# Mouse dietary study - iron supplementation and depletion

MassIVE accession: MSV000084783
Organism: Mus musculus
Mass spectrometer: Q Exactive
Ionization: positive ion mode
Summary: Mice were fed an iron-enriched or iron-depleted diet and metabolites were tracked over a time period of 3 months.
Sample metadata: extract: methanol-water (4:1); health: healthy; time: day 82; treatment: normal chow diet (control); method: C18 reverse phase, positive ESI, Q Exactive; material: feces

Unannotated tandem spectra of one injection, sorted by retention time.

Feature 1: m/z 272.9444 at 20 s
      m/z    Height
  90.9773       100
 131.0083        18
 212.9808        16
 204.9574        12
 169.0475         3
 226.9296         3

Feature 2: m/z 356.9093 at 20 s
      m/z    Height
  90.9773       100
 220.9348        84
 288.9223        38
 288.9731        13
 106.9511         9
  80.9486         4
  96.9224         4

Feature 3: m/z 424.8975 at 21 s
      m/z    Height
  90.9773       100
 365.1054        95
 220.9350        78
 288.9223        57
 288.9746        57
 367.1206        39
 112.8962        37
  96.9223        34
  80.9487        32
 250.9365        25
 106.9512        21
 114.8936        19
  82.9458        19
  98.9194        17
  84.0815        16
 289.0229        13
 397.0697        11
 201.0071        11
 243.0181        10
 170.9969        10
 259.0136        10
 277.0251         9

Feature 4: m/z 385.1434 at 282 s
      m/z    Height
 180.1022       100
 303.1706        30
 124.0761        13

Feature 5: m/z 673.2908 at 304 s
      m/z    Height
 344.1736       100
 673.2900        50
 343.1656        38
 548.2068         8
 469.2567         7
 285.1605         6
 271.1452         3

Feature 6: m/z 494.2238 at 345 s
      m/z    Height
 494.2262       100
 202.0842        61
 369.1418        10
 313.1539         7
 221.0452         6
 325.1523         6
 147.0661         6
 341.1025         3
 184.0735         3
 216.9210         2
 272.2606         2
 271.3251         2

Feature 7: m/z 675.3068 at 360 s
      m/z    Height
 180.1021       100
 383.1275        82
 470.2653        16
 345.1814         6
 122.0605         3
 305.1856         3

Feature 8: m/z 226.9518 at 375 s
      m/z    Height
  90.9774       100
 209.1539        14
 158.9645        10

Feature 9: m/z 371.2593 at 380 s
      m/z    Height
 353.2473       100
 371.2540        87
 335.2374        49
 211.1483        41
 252.1870        24
 159.1167        22
 157.1015        18
 270.1973        16
  95.0862        15
 229.1596        15
 317.2260        13
 271.1690        12
 133.1014        12
 213.1638        12
 131.0856        11
 197.1326        11
 145.1010        11
 147.1168        10
 129.0704        10
  81.0709        10
 209.1329        10
 109.1015        10

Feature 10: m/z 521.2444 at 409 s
      m/z    Height
 453.2593       100
 521.2446        24
  90.9773         7
  89.0604         4

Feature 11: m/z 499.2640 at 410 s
      m/z    Height
 453.2594       100
 431.2776        50
  90.9773        42
 417.2390         5
 435.2487         4

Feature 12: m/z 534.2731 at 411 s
      m/z    Height
 465.2531       100
 447.2424        79
 362.2329        27
 429.2319        27
 411.2210        18
 511.2581         9
 344.2223         7
 493.2476         5
 393.2095         4
 483.2659         4
 488.2670         4

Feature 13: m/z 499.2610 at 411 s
      m/z    Height
 453.2595       100
 431.2774        42
  90.9773        40
 417.2389         6
 435.2501         5
 355.2625         4

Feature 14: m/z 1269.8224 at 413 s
      m/z    Height
 453.2593       100
 431.2773        13
 861.5478        11

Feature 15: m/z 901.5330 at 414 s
      m/z    Height
 465.2533       100
 447.2429        86
 855.5314        49
 429.2311        33
 411.2220        21
 873.5378         7
 511.2551         6
 483.2612         4
 393.2104         3

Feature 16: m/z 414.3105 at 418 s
      m/z    Height
 343.2543       100
 361.2646        33
 341.2483        22
 355.2640        19
 325.2434        13
 159.1170         8
 373.2748         8
 283.2342         6
 307.2336         6
 359.2569         5
 323.2373         5
 342.2495         4
 135.1174         4
 213.1644         4
 107.0863         4
 147.1169         4
 282.2299         4
 396.2963         4
 337.2535         4
 121.1014         3
  95.0863         3
 119.0864         3

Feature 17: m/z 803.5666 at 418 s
      m/z    Height
 341.2480       100
 359.2585        30
 323.2375        12
 355.2636        10
 373.2743         5
 213.1279         5
 281.2267         5
 159.1172         5
 305.2271         4
 213.1640         4
 231.1379         4

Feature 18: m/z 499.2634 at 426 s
      m/z    Height
 453.2592       100
 431.2775        80
  90.9773        31
 226.9512         4
 158.9645         3

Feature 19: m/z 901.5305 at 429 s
      m/z    Height
 465.2532       100
 855.5298        82
 447.2423        64
 429.2311        23
 411.2233         9
 483.2617         8
 493.2490         7
 465.1868         5
 868.8592         4
 210.8559         4
 620.5059         3
 511.2600         3
 720.3273         3
 593.3726         3

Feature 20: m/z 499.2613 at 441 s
      m/z    Height
 453.2591       100
  90.9772        24
 431.2765        15
 356.2668         5
 226.9513         5

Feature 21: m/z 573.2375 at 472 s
      m/z    Height
 437.2643       100
 505.2520        68
  90.9772        23
 573.2382        20

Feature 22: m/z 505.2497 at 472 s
      m/z    Height
 437.2642       100
 505.2487        23
  90.9774        14
 391.1760         4

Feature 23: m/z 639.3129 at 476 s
      m/z    Height
 224.0661       100
 335.1343        90
 639.3144        31
 212.0661        29
 347.1346        25
 337.1500        25
 313.1523        18
 315.1693         9
 211.0593         7
 210.0506         5
 619.3054         4
 494.2213         3

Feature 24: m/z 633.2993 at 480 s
      m/z    Height
 347.1282       100
 633.2972        62
 349.1440        54
 508.2122        33
 329.1173        26
 367.1539        17
 365.1385        16
 224.0593        13
 359.1271        12
 510.2254        11
 454.1990         9
 222.0443         7
 565.2063         7
 331.1332         7
 254.0697         7
 240.0542         5
 370.1420         4
 435.2504         4
 365.7849         3
 171.9593         3
 428.1596         3
 118.0801         3

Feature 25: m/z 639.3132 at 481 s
      m/z    Height
 224.0660       100
 335.1346        86
 639.3114        32
 347.1343        29
 337.1496        29
 212.0661        26
 313.1520        16
 315.1685        10
 211.0573         7
 210.0506         6
 435.2506         5
 619.3067         4
 349.1493         3

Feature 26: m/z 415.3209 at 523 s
      m/z    Height
 415.3189       100
 119.0859        84
  95.0862        31
 161.1328        28
 215.1796        26
 135.1170        25
  81.0706        23
 147.1171        20
 175.1486        19
 149.1327        18
 121.1015        18
 107.0860        17
 201.1640        17
 203.1792        16
 109.1016        15
 189.1643        15
 163.1480        14
 243.2114        13
 133.1016        13
  93.0705        13
 397.3112        13
 333.2437        12

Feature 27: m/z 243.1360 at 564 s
      m/z    Height
 243.1364       100
  88.9181         5

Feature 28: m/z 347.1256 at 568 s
      m/z    Height
 347.1260       100
 299.2018        15
  80.9486         9
  81.0705         8
 161.9629         7

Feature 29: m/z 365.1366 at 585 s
      m/z    Height
 365.1364       100
 243.1001         5
  90.9772         3
 305.2462         3
 329.2466         2
 158.9083         2
 140.1702         2

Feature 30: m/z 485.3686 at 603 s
      m/z    Height
 321.2766       100
 187.0367        76
 485.3630        49

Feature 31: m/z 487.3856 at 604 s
      m/z    Height
 323.2831       100
 322.2804        96
 187.0367        90
 188.0402        74
 321.2782        48
 189.0417        33
 469.3231        13
  81.0706         7
 111.9726         6
  99.9003         5
  76.9680         5

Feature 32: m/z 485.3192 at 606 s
      m/z    Height
 321.2766       100
 485.3246        85
 187.0368        72

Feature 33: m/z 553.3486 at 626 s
      m/z    Height
 485.3606       100
 349.2116        22
  90.9772         3

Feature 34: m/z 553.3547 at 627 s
      m/z    Height
 485.3604       100
 349.2118        23

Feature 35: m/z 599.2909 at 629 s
      m/z    Height
 463.3167       100
 531.3036        24
 599.2900        16
 164.0084        12
  90.9774         9
 120.9665         9
 158.9653         3
 200.9528         3
 226.9512         3

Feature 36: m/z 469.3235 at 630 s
      m/z    Height
 469.3230       100
 443.3496        13
 425.3396        12
 451.3185        10
 187.0372         3
 188.0708         2
 188.0446         2
 205.0975         1
 451.2598         1
 187.0749         1
  81.0705         1
 135.1180         1
 189.0527         1
 131.0855         1
  95.0859         1
 128.9546         1
 159.0924         1

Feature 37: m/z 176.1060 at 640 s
      m/z    Height
 135.0793       100
 134.0715        43
 176.1059        41
  94.0531        13
  82.0532         7
 108.0686         4
  93.0453         4
  95.0609         4
 153.0897         4
 136.0745         3

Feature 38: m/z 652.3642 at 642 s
      m/z    Height
 115.0369       100
 388.2637        17
 652.3605        12
 480.3101         4
  81.0706         3

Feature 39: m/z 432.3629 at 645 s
      m/z    Height
 414.3495       100
 151.0755        48
 191.1068        18
 165.0912        17
 150.0677        13
 164.0833        11
 152.0834         5
 205.1224         4

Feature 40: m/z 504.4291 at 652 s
      m/z    Height
 428.3655       100
 165.0914        36
 164.0834        14
 205.1225         6
 446.3759         5

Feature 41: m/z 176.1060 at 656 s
      m/z    Height
 135.0792       100
 134.0714        47
 176.1058        40
  94.0531        15
  82.0532         7
 108.0686         5
  93.0453         4
  95.0608         4
 153.0896         4

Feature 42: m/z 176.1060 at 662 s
      m/z    Height
 135.0792       100
 134.0715        44
 176.1058        43
  94.0531        14
  82.0532         7
 108.0686         4
  93.0453         4
 153.0897         4
  95.0609         4

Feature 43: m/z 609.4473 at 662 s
      m/z    Height
 609.4553       100
 330.2168        21
 316.2007        16
 231.1370         5
 217.1208         4
 273.1466         4
 287.1630         4
 187.1102         3
 149.0961         2
 391.7140         2
  95.0863         2
 201.1250         2
 338.7665         2
 257.1879         2
 368.2243         2
 318.3093         2
 322.6866         2
 235.0658         2
 163.1504         2
 259.1316         2
 240.0455         2

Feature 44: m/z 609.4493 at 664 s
      m/z    Height
 609.4511       100
 330.2162        21
 316.2009        14
 231.1359         6
 287.1624         5
 217.1208         5
 273.1472         4
 187.1107         3
 259.1309         3
 180.1134         2
  95.0864         2
 201.1258         2
 197.0823         2
 514.8719         1
 202.8869         1
 123.1161         1
  81.0711         1

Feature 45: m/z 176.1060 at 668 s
      m/z    Height
 135.0792       100
 134.0715        44
 176.1058        42
  94.0531        14
  82.0532         7
 108.0686         5
  95.0609         4
  93.0453         4
 153.0897         4

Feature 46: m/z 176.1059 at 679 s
      m/z    Height
 135.0792       100
 134.0714        44
 176.1058        41
  94.0531        14
  82.0532         6
 108.0686         4
  93.0452         4
 153.0896         4
  95.0608         3

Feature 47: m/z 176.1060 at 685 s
      m/z    Height
 135.0793       100
 134.0715        44
 176.1059        41
  94.0531        13
  82.0532         6
  93.0453         4
 108.0686         4
 153.0898         4
  95.0609         3

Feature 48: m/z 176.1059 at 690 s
      m/z    Height
 135.0792       100
 134.0715        45
 176.1058        41
  94.0531        14
  82.0532         6
 108.0686         5
  93.0453         4
  95.0609         4
 153.0897         4

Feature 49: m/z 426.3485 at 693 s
      m/z    Height
 165.0913       100
 426.3495        80
 164.0834        27
 205.1226         9
  95.0861         7
  81.0706         4
 136.0885         3

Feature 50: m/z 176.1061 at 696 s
      m/z    Height
 135.0793       100
 134.0715        44
 176.1059        40
  94.0531        14
  82.0532         6
 108.0686         4
  93.0453         4
 153.0898         4
  95.0609         3

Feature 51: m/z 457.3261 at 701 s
      m/z    Height
 457.3266       100
 104.9929        65
 119.0083        14
 397.3045         7
 184.8900         5
  85.0293         2

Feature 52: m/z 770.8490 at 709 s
      m/z    Height
 226.9518       100
 158.9643        53
  90.9773        36
 362.9263        21
 430.9149        10
 294.9394         6

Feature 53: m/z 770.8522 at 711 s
      m/z    Height
 226.9517       100
 158.9643        49
  90.9773        37
 362.9264        21
 430.9141        10
 294.9385         6

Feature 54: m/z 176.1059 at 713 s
      m/z    Height
 135.0793       100
 134.0716        42
 176.1059        41
  94.0532        13
  82.0532         5
 108.0687         4
 153.0898         4
  93.0453         4

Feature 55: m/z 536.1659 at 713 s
      m/z    Height
 299.0618       100
 167.0555        28
 344.9766        16
 149.0450        14
 415.0370        13
 281.0509        11
  91.0580        10
 359.0287         9
 239.0950         8
 283.0305         6
 225.0430         4
 223.0637         4
 503.1077         4

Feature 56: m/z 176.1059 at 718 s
      m/z    Height
 135.0793       100
 134.0715        45
 176.1059        40
  94.0531        15
  82.0532         6
 108.0686         4
  93.0453         4
 153.0898         4
  95.0609         3

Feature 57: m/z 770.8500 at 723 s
      m/z    Height
 226.9518       100
 158.9643        49
  90.9773        38
 362.9268        24
 430.9126        10
 294.9388         6

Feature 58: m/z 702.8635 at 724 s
      m/z    Height
 226.9516       100
 158.9642        57
  90.9772        38
 362.9265        19
 294.9385         6
 430.9128         6

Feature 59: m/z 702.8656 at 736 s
      m/z    Height
 226.9517       100
 158.9643        53
  90.9772        40
 362.9266        21
 294.9393         6
 430.9148         5

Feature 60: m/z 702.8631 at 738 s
      m/z    Height
 226.9517       100
 158.9643        53
  90.9773        41
 362.9265        20
 294.9388         6
 430.9151         5

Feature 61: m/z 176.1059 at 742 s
      m/z    Height
 135.0793       100
 134.0715        45
 176.1059        41
  94.0532        14
  82.0532         5
 108.0687         4
  93.0453         4
 153.0897         4

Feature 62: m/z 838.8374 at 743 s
      m/z    Height
 226.9517       100
 158.9643        46
  90.9773        30
 362.9269        24
 430.9141        19
 294.9389         6

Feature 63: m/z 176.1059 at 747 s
      m/z    Height
 135.0793       100
 134.0715        43
 176.1059        42
  94.0532        13
  82.0532         5
 108.0687         4
  93.0453         4
 153.0898         4
  95.0609         3
